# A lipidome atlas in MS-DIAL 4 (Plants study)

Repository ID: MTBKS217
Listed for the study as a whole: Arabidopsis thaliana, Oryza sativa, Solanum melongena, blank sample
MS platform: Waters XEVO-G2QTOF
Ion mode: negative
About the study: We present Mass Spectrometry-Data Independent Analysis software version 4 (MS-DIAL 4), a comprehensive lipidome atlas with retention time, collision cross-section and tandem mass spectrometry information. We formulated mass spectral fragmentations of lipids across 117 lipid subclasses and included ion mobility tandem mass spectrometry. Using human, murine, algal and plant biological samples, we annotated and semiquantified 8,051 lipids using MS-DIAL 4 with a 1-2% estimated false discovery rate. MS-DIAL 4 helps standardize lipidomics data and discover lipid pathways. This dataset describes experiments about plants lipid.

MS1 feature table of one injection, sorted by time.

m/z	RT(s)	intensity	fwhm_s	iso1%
136.052	613	6.1e2	4	-
106.043	613	5.6e2	3	-
144.923	613	4.6e2	3	-
255.822	613	3.2e2	6	-
320.721	613	2.7e2	1	-
137.034	613	2.7e2	1	-
671.462	613	5.7e2	3	-
124.049	613	3.5e2	4	-
201.942	613	2.6e2	2	-
144.881	614	5.2e2	9	-
156.980	614	3.7e2	3	-
161.892	614	2.4e2	2	-
219.846	614	4.1e2	1	-
148.054	614	3.1e2	1	-
669.451	615	3.4e2	2	-
243.953	615	3.0e2	2	-
221.845	615	2.4e2	3	-
938.540	615	3.7e2	2	-
952.532	615	2.8e2	1	-
245.949	615	3.1e2	2	-
322.717	616	2.9e2	2	-
160.893	616	2.8e2	11	-
159.894	616	2.7e2	2	-
693.451	616	2.7e2	2	-
695.468	616	5.7e2	6	-
146.966	616	4.6e2	2	-
101.936	616	3.5e2	3	-
187.942	616	5.7e2	2	-
101.934	616	4.9e2	1	-
159.979	617	3.9e2	3	-
377.277	617	2.6e2	2	-
137.035	617	3.1e2	2	-
125.034	617	2.6e2	2	-
130.043	617	2.4e2	2	-
937.541	617	4.4e2	4	-
201.955	617	2.4e2	4	-
148.055	617	2.4e2	2	-
671.461	618	3.3e2	6	-
137.006	618	2.4e2	3	-
130.990	618	2.4e2	5	-
195.811	618	2.9e2	4	-
142.882	618	3.5e2	5	-
340.962	618	2.6e2	3	-
669.455	619	3.0e2	2	-
112.043	619	3.1e2	1	-
226.899	619	3.1e2	2	-
245.950	619	3.0e2	3	-
255.826	620	3.5e2	3	-
851.824	620	5.8e2	4	64
137.012	620	3.7e2	2	-
937.539	620	5.8e2	1	-
146.967	620	4.1e2	3	-
113.001	620	2.8e2	5	-
938.560	620	2.8e2	2	-
121.039	620	2.7e2	1	-
224.900	620	2.5e2	3	-
119.948	620	2.4e2	2	-
226.901	621	3.0e2	5	-
127.053	621	4.0e2	4	-
150.067	621	2.7e2	3	-
204.941	622	2.3e2	1	-
187.943	622	3.4e2	2	-
148.052	622	3.2e2	6	-
146.880	622	2.4e2	2	-
693.452	622	5.1e2	2	-
101.933	622	3.9e2	2	-
102.933	622	3.2e2	2	-
162.893	623	4.4e2	3	-
197.811	623	3.2e2	3	-
144.880	623	6.1e2	12	-
123.057	623	3.5e2	13	-
146.965	624	3.9e2	2	-
377.275	624	2.5e2	2	-
851.833	624	2.4e2	2	-
245.945	624	2.7e2	3	-
125.038	625	2.8e2	2	-
224.897	625	2.7e2	2	-
231.933	625	3.6e2	3	-
106.041	625	4.4e2	6	-
134.037	625	2.5e2	3	-
159.897	626	3.4e2	2	-
695.470	626	4.7e2	11	38
142.881	627	3.9e2	3	-
257.821	627	3.3e2	1	-
162.893	627	2.7e2	2	-
201.957	627	2.5e2	2	-
671.471	627	3.1e2	4	53
146.964	627	3.9e2	2	-
219.844	627	3.7e2	6	-
127.050	628	3.4e2	2	-
224.897	628	2.6e2	2	-
101.933	628	4.1e2	2	-
219.848	628	2.9e2	2	-
197.809	629	4.7e2	2	-
112.999	629	3.2e2	2	-
110.038	629	3.2e2	7	-
144.923	629	4.4e2	7	-
257.817	629	4.1e2	2	-
127.054	630	4.9e2	2	-
255.823	630	3.4e2	5	-
